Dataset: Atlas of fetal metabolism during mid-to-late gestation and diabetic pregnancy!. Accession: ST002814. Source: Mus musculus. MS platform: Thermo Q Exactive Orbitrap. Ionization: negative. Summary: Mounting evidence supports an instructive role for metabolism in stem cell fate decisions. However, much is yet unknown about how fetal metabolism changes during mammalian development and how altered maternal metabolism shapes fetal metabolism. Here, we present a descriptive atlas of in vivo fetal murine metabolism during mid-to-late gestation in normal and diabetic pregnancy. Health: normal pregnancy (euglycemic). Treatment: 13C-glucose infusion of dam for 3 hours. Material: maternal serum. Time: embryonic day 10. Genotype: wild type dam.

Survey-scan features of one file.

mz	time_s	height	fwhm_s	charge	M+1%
329.1226	304	1.6e4	38	-	-
414.1685	307	2.9e5	16	1	19
189.0388	307	2.5e5	19	1	9
429.1522	307	1.8e5	13	-	-
140.9846	307	1.5e5	22	-	-
407.1704	307	1.2e5	13	-	-
199.0959	307	7.4e4	31	-	-
216.0975	307	6.3e4	19	-	-
265.0558	307	6.0e4	16	-	-
116.0489	307	5.5e4	25	-	-
203.1578	307	5.5e4	16	-	-
818.2488	307	5.4e4	16	1	55
203.0909	307	5.1e4	28	-	-
524.2484	307	4.2e4	13	-	-
305.0686	307	3.3e4	22	-	-
203.0894	307	3.3e4	25	-	-
134.0264	307	2.3e4	19	-	-
137.0227	307	2.2e4	88	-	-
445.1255	307	2.0e4	13	-	-
182.0555	307	1.8e4	16	-	-
182.0111	307	1.8e4	16	-	-
710.1468	307	1.6e4	19	-	-
137.9850	307	1.4e4	19	-	-
298.9549	310	1.7e5	12	-	-
145.0349	310	1.1e5	22	-	-
182.9542	310	9.3e4	85	-	-
284.0139	310	9.2e4	12	-	-
136.0387	310	7.9e4	25	-	-
145.0602	310	3.2e4	34	-	-
176.0006	310	3.0e4	19	-	-
142.0645	310	2.9e4	19	-	-
336.0781	310	2.9e4	15	-	-
120.0366	310	2.7e4	22	-	-
230.1021	310	1.9e4	16	-	-
229.0703	310	1.8e4	22	-	-
155.0445	310	1.8e4	53	-	-
114.0180	310	1.7e4	32	-	-
182.9757	310	1.6e4	31	-	-
269.2110	310	1.6e4	25	-	-
126.9033	313	4.7e5	22	-	-
425.1075	313	2.3e5	16	1	17
406.0886	313	5.1e4	12	-	-
437.1669	313	5.1e4	15	-	-
203.0052	313	4.4e4	25	-	-
447.0891	313	4.0e4	19	-	-
416.1420	313	3.9e4	12	-	-
337.0790	313	3.7e4	12	-	-
636.1942	313	3.1e4	15	-	-
204.0785	313	3.0e4	22	-	-
459.1727	313	2.3e4	15	-	-
318.9949	313	2.0e4	47	-	-
369.0074	313	1.4e4	32	-	-
199.1127	316	2.9e5	9	-	-
80.9726	316	1.9e5	12	-	-
102.0180	316	1.7e5	25	-	-
389.0837	316	1.1e5	15	-	-
249.0062	316	1.0e5	25	-	-
182.8974	316	9.5e4	31	-	-
347.0165	316	7.6e4	22	-	-
399.2982	316	7.3e4	21	-	-
217.0199	316	5.8e4	25	-	-
137.0339	316	5.6e4	31	-	-
441.0811	316	5.1e4	40	-	-
326.9485	316	4.7e4	12	-	-
602.1954	316	3.5e4	22	-	-
355.0531	316	3.5e4	15	-	-
184.8928	316	3.3e4	62	-	-
124.9526	316	3.2e4	15	-	-
125.9891	316	3.1e4	25	-	-
94.9544	316	2.8e4	207	-	-
124.9944	316	2.5e4	12	-	-
346.0796	316	2.3e4	12	-	-
198.9621	319	4.1e5	22	1	6
199.0449	319	3.7e5	28	-	-
157.0601	319	2.6e5	31	1	7
187.0594	319	1.2e5	34	-	-
398.8691	319	1.1e5	15	-	-
422.0660	319	1.0e5	31	1	27
259.1287	319	1.0e5	34	1	23
70.2422	319	5.7e4	104	-	-
425.0771	319	5.7e4	28	-	-
511.0398	319	5.6e4	28	-	-
331.5759	319	5.4e4	75	-	-
403.0118	319	5.1e4	15	-	-
547.0605	319	4.9e4	18	-	-
417.0641	319	4.3e4	15	-	-
93.0160	319	4.2e4	282	-	-
99.0068	319	3.2e4	19	-	-
167.0333	319	3.2e4	22	-	-
161.0075	319	3.1e4	21	-	-
510.0426	319	3.1e4	28	-	-
398.9675	319	2.7e4	18	-	-
422.1412	319	2.6e4	37	-	-
180.0317	319	2.6e4	22	-	-
121.0489	319	2.6e4	15	-	-
154.0492	319	2.2e4	31	-	-
387.1045	319	2.1e4	18	-	-
70.3536	319	2.0e4	91	-	-
269.2474	319	1.9e4	114	-	-
86.0231	319	1.4e4	88	-	-
